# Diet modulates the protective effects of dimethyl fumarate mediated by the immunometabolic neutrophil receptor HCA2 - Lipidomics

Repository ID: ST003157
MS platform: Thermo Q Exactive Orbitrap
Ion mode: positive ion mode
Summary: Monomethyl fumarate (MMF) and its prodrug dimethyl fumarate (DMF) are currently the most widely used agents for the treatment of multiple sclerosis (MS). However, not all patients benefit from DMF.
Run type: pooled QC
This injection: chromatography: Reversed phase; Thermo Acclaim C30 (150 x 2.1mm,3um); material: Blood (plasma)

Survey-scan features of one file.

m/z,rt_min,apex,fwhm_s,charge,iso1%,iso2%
1067.5736,1.28,3.6e6,10,-,-,-
836.9587,1.28,3.3e6,14,2,93,-
1260.6567,1.28,3.3e6,8,-,-,-
741.3848,1.28,3.3e6,10,-,-,-
1523.8045,1.28,3.1e6,10,1,79,-
1507.8304,1.28,3.0e6,12,-,-,-
578.6593,1.28,2.5e6,10,-,-,-
1023.5456,1.28,2.2e6,12,-,-,-
732.4063,1.28,2.0e6,14,2,110,-
563.9836,1.28,2.0e6,14,-,-,-
1375.7545,1.30,5.0e6,13,1,62,-
305.1546,1.30,4.8e6,8,-,-,-
261.1288,1.30,4.4e6,11,-,-,-
1419.7795,1.30,4.2e6,12,1,76,-
660.8557,1.30,3.6e6,12,2,100,-
544.3179,1.30,3.6e6,14,-,-,-
525.2841,1.30,3.4e6,12,-,-,-
850.9849,1.30,3.4e6,12,2,115,-
1171.5999,1.30,3.4e6,13,-,-,-
757.3567,1.30,3.3e6,10,-,-,-
586.8298,1.30,2.5e6,9,-,-,-
858.9726,1.30,2.2e6,13,2,119,-
805.9856,1.30,2.0e6,15,-,-,-
740.3942,1.30,1.5e6,10,-,-,-
880.9841,1.34,1.6e6,14,-,-,-
285.1033,1.38,4.9e6,10,-,-,-
353.0237,1.38,4.7e6,8,-,-,-
389.9700,1.38,4.4e6,10,-,-,-
323.9988,1.38,3.4e6,8,-,-,-
359.0400,1.38,2.1e6,8,-,-,-
629.3810,1.38,1.7e6,8,-,-,-
717.9344,1.38,1.7e6,8,-,-,-
299.1189,1.38,8.9e5,8,-,-,-
302.0171,1.43,5.1e6,17,-,-,-
317.0535,1.43,1.3e6,23,-,-,-
400.1126,1.43,1.0e6,9,-,-,-
533.3216,1.43,8.7e5,9,-,-,-
299.0537,1.43,8.5e5,13,-,-,-
372.0682,1.43,8.2e5,11,-,-,-
645.1136,1.43,7.8e5,9,-,-,-
667.0947,1.43,6.4e5,15,-,-,-
266.1705,1.47,8.4e5,8,-,-,-
344.0114,1.47,3.6e5,8,-,-,-
673.1107,1.47,2.2e5,13,-,-,-
443.2373,1.53,7.5e5,12,1,25,-
329.0927,1.53,6.3e5,17,-,-,-
1012.0958,1.53,4.0e5,16,-,-,-
250.1757,1.53,3.3e5,12,-,-,-
997.1305,1.53,2.5e5,7,-,-,-
629.1482,1.53,2.5e5,13,-,-,-
439.0255,1.53,1.9e5,13,-,-,-
427.2635,1.56,3.1e6,13,1,23,-
321.2399,1.56,1.7e6,11,-,-,-
467.2692,1.56,1.4e6,13,1,31,-
331.0513,1.56,1.3e6,18,-,-,-
279.0915,1.56,9.4e5,11,1,21,-
504.1682,1.56,9.1e5,9,1,31,-
536.3308,1.56,2.9e5,18,-,-,-
387.1773,1.56,2.2e5,11,-,-,-
361.2321,1.56,2.1e5,9,-,-,-
339.2495,1.56,1.5e5,10,-,-,-
313.1978,1.56,1.2e5,7,-,-,-
512.3312,1.60,1.3e6,13,1,27,-
389.1541,1.60,1.2e6,10,1,22,-
490.1934,1.60,9.3e5,11,1,25,60
335.1463,1.60,7.8e5,16,-,-,-
501.2858,1.60,5.6e5,11,-,-,-
405.1281,1.60,4.5e5,9,-,-,-
302.1476,1.60,3.3e5,10,-,-,-
1357.0963,1.60,2.7e5,14,-,-,-
369.2009,1.60,2.6e5,11,-,-,-
1379.0781,1.60,2.2e5,12,-,-,-
320.1466,1.60,1.4e5,7,-,-,-
310.2329,1.60,1.2e5,7,-,-,-
348.0677,1.60,1.2e5,15,-,-,-
439.2745,1.63,1.8e6,14,-,-,-
289.1049,1.63,1.6e6,11,1,17,-
353.2270,1.63,8.9e5,14,1,20,-
974.1474,1.63,3.2e5,15,1,66,-
295.2245,1.63,3.0e5,17,-,-,-
464.2797,1.63,2.5e5,10,-,-,-
1335.1142,1.63,1.9e5,14,-,-,-
1108.9705,1.63,1.9e5,13,-,-,-
500.3008,1.63,1.4e5,10,-,-,-
754.4770,1.63,1.4e5,19,-,-,-
1373.0615,1.63,1.3e5,18,-,-,-
295.0708,1.63,1.3e5,11,-,-,-
317.1355,1.63,1.3e5,9,-,-,-
582.1957,1.65,8.1e5,12,1,25,85
264.1938,1.65,4.6e5,9,-,-,-
538.3464,1.65,4.1e5,11,-,-,-
1027.0591,1.65,3.9e5,22,1,69,-
301.0959,1.65,3.1e5,9,-,-,-
983.0950,1.65,2.8e5,17,1,54,-
279.1300,1.65,2.8e5,7,-,-,-
761.3217,1.65,1.9e5,12,-,-,-
1395.0458,1.65,1.9e5,13,-,-,-
1071.0225,1.65,1.7e5,25,-,-,-
349.1619,1.65,1.5e5,10,-,-,-
748.0031,1.65,1.5e5,13,-,-,-
771.4790,1.65,1.3e5,14,-,-,-
333.1648,1.69,4.1e5,9,-,-,-
1049.0404,1.69,3.0e5,21,1,79,-
349.1384,1.69,2.8e5,7,-,-,-
691.0071,1.69,2.5e5,53,-,-,-
1043.0248,1.69,2.2e5,27,1,75,-
299.1808,1.69,1.7e5,7,-,-,-
405.9441,1.69,1.5e5,32,-,-,-
368.2768,1.69,1.5e5,7,-,-,-
1358.0962,1.69,1.2e5,13,-,-,-
647.0169,1.71,3.8e5,43,-,-,-
1005.0771,1.71,3.5e5,20,1,73,-
303.1202,1.71,3.0e5,13,-,-,-
1065.0076,1.71,2.6e5,22,1,73,-
316.1629,1.71,2.0e5,11,-,-,-
587.1509,1.71,1.6e5,12,-,-,-
1319.1449,1.71,1.6e5,17,-,-,-
351.2499,1.71,1.4e5,6,-,-,-
715.9971,1.71,1.2e5,16,-,-,-
435.2109,1.71,1.1e5,8,-,-,-
403.1695,1.71,1.1e5,7,-,-,-
344.2768,1.74,7.6e5,11,1,17,-
343.2927,1.74,6.1e5,8,1,15,-
668.9989,1.74,3.9e5,46,-,-,-
358.1983,1.74,3.5e5,10,-,-,-
425.2267,1.74,3.2e5,7,-,-,-
772.9253,1.74,2.0e5,36,-,-,-
1036.0065,1.74,1.8e5,35,-,-,-
583.2502,1.74,1.6e5,9,-,-,-
409.2528,1.76,5.4e5,12,1,22,-
676.1947,1.76,4.1e5,13,-,-,-
753.4711,1.76,2.7e5,18,-,-,-
379.1277,1.76,1.9e5,8,-,-,-
678.1918,1.76,1.6e5,10,-,-,-
478.2292,1.76,1.6e5,10,-,-,-
1021.0426,1.76,1.5e5,17,1,47,-
337.1018,1.76,1.2e5,7,-,-,-
462.2554,1.78,5.1e5,12,1,31,-
422.2631,1.78,3.1e5,8,1,17,-
674.1974,1.81,3.0e5,12,1,27,-
750.9433,1.81,1.6e5,37,-,-,-
635.1534,1.81,1.5e5,13,-,-,-
355.2602,1.81,1.2e5,11,-,-,-
636.1595,1.83,1.8e5,10,-,-,-
540.3618,1.85,2.6e5,10,1,32,-
399.1472,1.85,1.5e5,11,-,-,-
480.2094,1.85,1.1e5,8,-,-,-
453.1922,1.85,1.1e5,9,-,-,-
394.2919,1.85,1.0e5,9,-,-,-
1058.9939,1.87,1.9e5,45,1,55,32
692.0129,1.87,1.8e5,45,-,-,-
655.2716,1.87,1.7e5,15,-,-,-
337.2321,1.87,1.5e5,12,-,-,-
370.2921,1.90,2.9e5,10,1,25,-
466.2890,1.90,2.7e5,10,1,25,-
1101.9515,1.90,2.1e5,43,1,98,-
735.9761,1.93,3.3e5,46,-,-,-
415.2016,1.93,2.7e5,10,1,19,-
295.2243,1.93,2.2e5,10,1,18,-
351.1903,1.93,2.1e5,12,1,19,-
534.3149,1.93,1.5e5,10,1,42,-
1037.0119,1.93,1.4e5,22,-,-,-
277.2139,1.93,1.3e5,10,-,-,-
413.2841,1.93,1.0e5,11,-,-,-
335.2164,1.95,8.0e5,10,1,19,-
1079.9704,1.95,2.9e5,44,-,-,-
1057.9880,1.95,2.4e5,42,-,-,-
484.2505,1.95,2.1e5,10,1,27,-
690.1383,1.95,1.5e5,9,1,36,-
489.2058,1.95,1.1e5,11,1,35,-
439.2743,1.98,1.5e6,10,-,-,-
679.4338,1.98,1.6e5,29,-,-,-
768.1969,1.98,1.3e5,12,-,-,-
568.3200,1.98,1.2e5,10,-,-,-
321.2395,2.06,1.1e5,11,-,-,-
478.3180,2.08,1.3e5,14,1,38,-
305.2451,2.13,2.5e5,10,1,18,-
493.3084,2.13,1.0e5,22,-,-,-
756.9519,2.15,4.9e5,48,1,56,19
566.3204,2.15,4.9e5,12,-,-,-
564.3022,2.15,3.7e5,11,1,32,-
713.9945,2.15,3.2e5,50,1,31,-
394.3286,2.15,3.1e5,12,1,32,-
505.2291,2.15,1.1e5,9,-,-,-
542.3206,2.18,3.0e6,12,1,32,7
455.2694,2.18,1.2e6,9,1,30,5
1123.9340,2.18,1.5e5,36,1,112,-
269.1992,2.18,1.2e5,9,-,-,-
736.9792,2.18,1.2e5,35,-,-,-
372.3081,2.21,8.3e5,11,1,18,-
371.3238,2.21,2.9e5,8,-,-,-
881.5467,2.21,1.5e5,6,-,-,-
268.2614,2.21,1.4e5,6,-,-,-
739.4920,2.24,4.8e5,14,1,40,-
492.3054,2.24,4.1e5,19,-,-,-
318.2379,2.24,2.7e5,16,-,-,-
934.2457,2.24,1.3e5,6,-,-,-
755.9685,2.24,1.1e5,11,-,-,-
390.9765,2.24,1.0e5,33,-,-,-
540.3024,2.26,1.2e6,13,1,30,-
383.2011,2.26,5.5e5,10,1,20,-
500.3100,2.26,2.5e5,13,1,49,-
457.9572,2.26,1.7e5,28,-,-,-
621.2994,2.26,1.3e5,11,-,-,-
361.2706,2.26,1.3e5,10,-,-,-
856.5473,2.26,1.2e5,11,-,-,-
490.2871,2.29,2.5e6,11,1,25,-
506.2611,2.29,3.1e5,8,-,-,-
556.2762,2.29,1.6e5,12,-,-,-
902.5538,2.29,1.2e5,10,-,-,-
530.3207,2.29,1.2e5,9,-,-,-
840.8602,2.29,1.1e5,14,3,136,-
603.2893,2.29,1.1e5,8,-,-,-
450.2947,2.32,8.5e5,12,1,28,-
431.2139,2.32,6.9e5,9,-,-,-
481.2292,2.32,3.1e5,13,1,35,-
835.2870,2.32,2.8e5,9,1,51,-
914.0631,2.32,2.6e5,12,2,96,-
857.2691,2.32,2.2e5,11,-,-,-
810.5033,2.32,1.4e5,12,-,-,-
881.0419,2.32,1.3e5,12,-,-,-
957.9270,2.32,1.1e5,12,-,-,-
471.2643,2.35,3.2e5,9,-,-,-
712.1996,2.35,1.8e5,8,-,-,-
904.3147,2.35,1.4e5,8,-,-,-
341.1062,2.35,1.2e5,8,-,-,-
947.5856,2.35,1.1e5,9,-,-,-
398.3234,2.37,4.3e5,13,-,-,-
899.8984,2.37,2.3e5,5,-,-,-
531.2448,2.42,1.1e6,13,1,35,-
457.2294,2.42,1.1e6,15,-,-,-
606.2912,2.42,1.0e6,9,-,-,-
935.3161,2.42,4.5e5,11,-,-,-
722.9550,2.42,4.3e5,8,-,-,-
913.3341,2.42,4.2e5,6,-,-,-
516.3025,2.45,4.2e6,12,1,40,-
1059.6309,2.45,1.2e6,11,1,87,-
1083.6308,2.45,6.8e5,6,-,-,-
532.2760,2.45,6.0e5,8,-,-,-
1013.6494,2.48,4.1e6,12,1,65,-
1037.6480,2.48,4.0e6,9,1,40,-
1035.6314,2.48,2.4e6,9,1,59,-
582.2915,2.48,2.1e6,13,-,-,-
476.3101,2.48,1.9e6,12,-,-,-
1133.6459,2.48,1.5e6,9,-,-,-
550.3247,2.48,1.3e6,10,-,-,-
512.3308,2.50,4.1e6,12,1,27,-
424.3385,2.50,9.0e5,7,-,-,-
933.2987,2.54,7.5e5,11,-,-,-
507.2448,2.57,4.0e6,14,1,27,-
911.3172,2.57,1.3e6,18,-,-,-
337.2708,2.57,6.6e5,18,-,-,-
1604.9758,2.62,1.2e6,13,-,-,-
1101.6155,2.62,1.0e6,13,-,-,-
1001.6509,2.65,2.8e6,8,-,-,-
1077.6189,2.65,2.2e6,8,1,88,-
865.3365,2.65,1.9e6,18,1,67,-
284.3289,2.65,1.1e6,11,-,-,-
558.2913,2.69,4.0e6,21,1,28,18
520.2954,2.69,3.9e6,18,-,-,-
887.3182,2.69,2.7e6,19,1,70,-
1129.6340,2.69,1.5e6,8,-,-,-
1023.6324,2.69,1.4e6,7,-,-,-
869.5422,2.69,9.2e5,18,-,-,-
679.4320,2.69,7.2e5,13,-,-,-
974.5984,2.73,1.1e6,5,-,-,-
909.2993,2.73,1.0e6,23,-,-,-
478.2899,2.73,9.2e5,9,-,-,-
536.2942,2.75,7.2e5,9,-,-,-
987.2798,2.78,7.3e5,14,-,-,-
1112.6639,2.78,4.8e5,6,-,-,-
346.0063,2.80,6.0e5,16,-,-,-
323.9985,2.80,4.5e5,16,-,-,-
881.8000,2.80,3.7e5,11,-,-,-
767.2321,2.83,9.3e5,18,-,-,-
508.3357,2.86,4.0e6,12,1,31,-
789.2450,2.86,8.8e5,18,-,-,-
515.3801,2.86,7.1e5,11,-,-,-
644.4160,2.86,6.2e5,12,-,-,-
389.9697,2.86,5.6e5,16,-,-,-
833.2698,2.86,5.4e5,11,-,-,-
890.8909,2.86,3.2e5,11,-,-,-
1037.6459,2.88,1.2e6,15,-,-,-
745.2187,2.88,1.1e6,16,-,-,-
778.2381,2.88,1.1e6,11,-,-,-
756.4765,2.88,7.5e5,19,2,55,-
530.3176,2.88,5.5e5,9,-,-,-
800.0000,2.88,5.5e5,13,-,-,-
800.2511,2.88,5.3e5,12,-,-,-
674.1014,2.88,4.5e5,11,-,-,-
615.0657,2.88,4.2e5,11,-,-,-
861.5412,2.88,3.9e5,12,-,-,-
664.4247,2.88,3.5e5,8,-,-,-
882.0504,2.88,3.3e5,12,-,-,-
767.9862,2.88,3.2e5,9,-,-,-
256.2973,2.88,2.7e5,16,-,-,-
533.2597,2.92,9.7e5,9,-,-,-
734.7138,2.92,6.8e5,12,-,-,-
767.7333,2.92,6.2e5,16,-,-,-
988.2829,2.92,6.1e5,10,-,-,-
878.8782,2.92,5.5e5,10,-,-,-
1002.2890,2.92,5.4e5,11,-,-,-
920.2410,2.92,5.4e5,10,-,-,-
608.3068,2.92,4.9e5,9,-,-,-
718.1280,2.92,4.9e5,15,3,78,-
949.5903,2.92,4.4e5,13,-,-,-
797.8393,2.92,3.4e5,9,-,-,-
948.5854,2.92,3.0e5,9,-,-,-
832.1897,2.92,2.8e5,9,-,-,-
592.3325,2.95,4.5e6,13,1,37,9
400.3386,2.95,2.2e6,12,1,30,-
509.2599,2.95,2.0e6,10,1,34,-
958.2646,2.95,1.8e6,21,-,-,-
767.4835,2.95,1.3e6,25,-,-,-
893.8876,2.95,7.6e5,12,-,-,-
629.7413,2.95,5.2e5,10,-,-,-
790.2524,2.95,5.1e5,12,-,-,-
864.2024,2.95,5.1e5,13,-,-,-
688.4413,2.95,4.4e5,9,3,138,-
529.3444,2.95,3.9e5,9,-,-,-
913.3324,2.95,3.8e5,11,-,-,-
600.7245,2.95,3.8e5,11,-,-,-
899.2289,2.98,2.4e6,26,3,134,-
855.8715,2.98,2.2e6,30,1,85,-
723.2062,2.98,1.8e6,10,-,-,-
943.2546,2.98,1.5e6,22,3,164,-
944.5952,2.98,9.9e5,12,-,-,-
972.9398,2.98,9.9e5,22,3,137,-
891.5686,2.98,8.9e5,9,1,70,-
913.5811,2.98,8.6e5,9,-,-,-
849.8614,2.98,7.2e5,10,-,-,-
644.7508,2.98,6.5e5,13,3,100,-
584.3064,2.98,6.4e5,16,-,-,-
958.9328,2.98,6.2e5,13,-,-,-
322.0747,2.98,6.2e5,9,-,-,-
678.9299,2.98,4.4e5,18,-,-,-
806.1706,2.98,3.6e5,15,-,-,-
988.6181,2.98,3.5e5,12,-,-,-
1113.6740,2.98,3.2e5,15,-,-,-
884.5540,3.02,3.2e6,19,3,137,-
869.8779,3.02,2.8e6,31,3,138,-
913.9044,3.02,2.8e6,16,3,101,-
855.2029,3.02,2.5e6,24,3,175,-
840.5275,3.02,2.4e6,19,3,133,-
841.5304,3.02,1.6e6,34,-,-,-
712.4504,3.02,1.3e6,17,-,-,-
299.0593,3.02,1.1e6,9,-,-,-
776.5669,3.02,1.1e6,9,-,-,-
870.0585,3.02,1.0e6,13,-,-,-
355.0670,3.02,9.6e5,9,-,-,-
534.2917,3.07,2.5e6,22,-,-,-
1063.6631,3.07,2.5e6,25,1,96,-
928.5802,3.07,2.4e6,20,3,139,-
426.3540,3.07,2.1e6,13,-,-,-
856.5444,3.07,1.4e6,27,3,131,-
723.4569,3.07,1.4e6,30,-,-,-
659.0923,3.07,9.0e5,15,-,-,-
856.2073,3.12,2.7e6,12,-,-,-
863.3176,3.12,2.0e6,24,-,-,-
811.1768,3.12,2.0e6,24,3,137,-
796.8355,3.12,1.9e6,28,-,-,-
767.1519,3.12,1.9e6,12,-,-,-
825.5298,3.12,1.6e6,12,-,-,-
820.8459,3.12,1.6e6,15,-,-,-
841.3363,3.12,9.9e5,13,-,-,-
1081.6314,3.17,2.6e6,11,-,-,-
309.2760,3.17,7.1e5,39,-,-,-
512.4113,3.20,1.2e6,9,-,-,-
313.2709,3.20,1.2e6,20,-,-,-
572.3666,3.24,3.4e6,18,1,32,-
825.8528,3.24,2.1e6,24,3,164,-
797.1718,3.24,1.1e6,20,-,-,-
781.8269,3.24,1.1e6,22,3,85,-
492.3042,3.28,4.7e6,13,1,25,-
1049.7319,3.28,2.4e6,9,-,-,-
468.3857,3.28,1.6e6,9,-,-,-
550.3712,3.28,1.4e6,18,-,-,-
560.3071,3.33,2.3e6,9,-,-,-
567.3519,3.33,1.1e6,9,-,-,-
762.8255,3.35,1.0e6,15,3,98,-
889.3336,3.35,8.3e5,10,-,-,-
1089.6839,3.35,7.8e5,10,-,-,-
487.3490,3.39,3.9e6,10,1,32,-
689.1144,3.39,3.8e6,16,3,96,-
545.3541,3.39,3.2e6,10,-,-,-
718.4651,3.39,3.2e6,10,3,86,-
703.7895,3.39,2.8e6,10,3,97,-
733.1400,3.39,2.1e6,13,3,105,-
480.3046,3.39,1.1e6,7,-,-,-
748.1506,3.39,1.1e6,18,-,-,-
567.3328,3.39,1.1e6,9,-,-,-
1002.6426,3.39,8.9e5,13,2,113,-
893.0355,3.39,7.0e5,9,-,-,-
777.4992,3.39,6.5e5,6,-,-,-
592.3907,3.39,5.9e5,6,3,60,-
902.0833,3.39,5.1e5,11,-,-,-
651.0921,3.39,5.0e5,9,-,-,-
674.4385,3.43,4.6e6,18,3,93,-
540.3616,3.43,4.1e6,10,-,-,-
659.7636,3.43,4.0e6,16,3,115,-
